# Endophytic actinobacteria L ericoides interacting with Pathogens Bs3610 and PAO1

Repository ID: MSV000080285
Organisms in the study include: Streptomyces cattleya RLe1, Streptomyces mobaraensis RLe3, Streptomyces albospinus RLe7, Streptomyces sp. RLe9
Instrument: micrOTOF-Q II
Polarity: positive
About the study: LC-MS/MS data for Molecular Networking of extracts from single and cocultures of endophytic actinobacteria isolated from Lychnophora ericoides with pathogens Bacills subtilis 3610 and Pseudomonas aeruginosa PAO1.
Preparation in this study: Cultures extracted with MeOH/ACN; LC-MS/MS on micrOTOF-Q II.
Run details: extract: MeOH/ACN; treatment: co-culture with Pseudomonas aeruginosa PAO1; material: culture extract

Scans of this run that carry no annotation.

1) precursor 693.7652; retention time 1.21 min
693.766(100)  685.258(11)  684.761(10)  671.753(7)  685.758(7)  672.253(6)  678.761(6)  679.260(5)  663.243(4)  662.747(3)  686.257(3)  679.766(3)  672.752(3)  657.242(3)  663.747(3)  416.158(3)  656.748(2)  375.131(2)

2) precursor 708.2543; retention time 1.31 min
699.249(100)  699.749(82)  677.253(80)  677.756(78)  686.260(57)  700.252(47)  686.761(43)  708.252(39)  678.254(33)  705.756(28)  705.253(28)  704.755(24)  687.264(21)  342.106(18)  668.743(16)  655.242(16)  700.758(14)  678.754(14)

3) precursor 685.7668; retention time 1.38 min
685.773(100)  677.265(43)  663.757(24)  676.765(21)  654.748(15)  664.256(11)  670.767(10)  648.759(9)  671.270(9)  649.251(9)  626.735(9)  677.766(8)  664.752(8)  655.250(7)  639.742(7)  622.029(7)  633.239(6)  678.268(6)

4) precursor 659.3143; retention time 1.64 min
659.314(100)  650.798(11)  651.314(6)  645.804(5)  650.309(5)  399.131(4)  287.151(3)  317.128(3)  416.159(3)  271.133(3)

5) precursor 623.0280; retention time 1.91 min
623.032(100)  540.007(81)  393.971(37)  477.988(31)  558.017(30)  475.993(29)  455.988(25)  413.975(21)  331.954(21)  351.962(16)  415.972(16)  289.944(14)  269.939(14)  287.950(13)  290.931(10)  391.976(9)  373.966(9)  245.938(9)

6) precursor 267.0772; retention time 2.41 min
181.078(100)  180.070(72)  267.079(18)  195.057(14)  179.062(13)  206.074(10)  239.082(8)  196.061(8)  182.081(5)  207.059(5)  209.076(5)

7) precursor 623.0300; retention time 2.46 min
623.031(100)  540.006(86)  475.993(39)  393.971(34)  558.016(33)  477.988(31)  455.988(23)  413.977(22)  331.955(20)  351.961(18)  289.946(14)  415.974(13)  287.949(12)  269.939(12)  290.929(10)  247.933(10)  457.983(9)  373.965(9)

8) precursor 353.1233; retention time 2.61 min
207.058(100)  179.064(89)  225.068(17)  208.060(13)  180.065(12)  197.072(5)  181.076(5)  224.084(4)  353.124(3)  226.070(2)  336.098(2)

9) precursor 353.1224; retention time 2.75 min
207.057(100)  179.062(59)  225.068(14)  208.060(12)  197.072(9)  180.066(8)  254.094(7)  181.077(4)  226.072(4)  224.085(4)  153.045(3)  336.101(3)  209.069(2)

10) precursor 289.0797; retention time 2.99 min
272.164(100)  181.072(88)  180.066(72)  159.068(56)  182.079(53)  172.075(41)  209.064(34)  208.058(33)  210.076(26)  227.078(25)  179.061(21)  158.060(19)  226.073(19)  273.167(18)  222.073(17)  160.073(17)  207.056(17)  228.077(16)

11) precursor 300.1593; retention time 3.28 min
300.161(100)  198.094(40)  284.166(24)  159.067(20)  184.076(20)  158.061(17)  286.179(15)  183.068(15)  172.079(13)  240.142(10)  212.111(9)  185.080(7)  210.096(6)  285.170(6)  282.155(6)  196.083(5)  186.063(5)  199.098(4)

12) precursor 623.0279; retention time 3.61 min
623.034(100)  540.009(82)  475.995(36)  393.973(33)  477.991(29)  558.020(28)  331.958(23)  455.991(22)  413.978(18)  289.947(16)  351.962(16)  415.978(15)  541.010(11)  311.957(11)  287.952(10)  309.955(10)  291.942(10)  247.937(9)
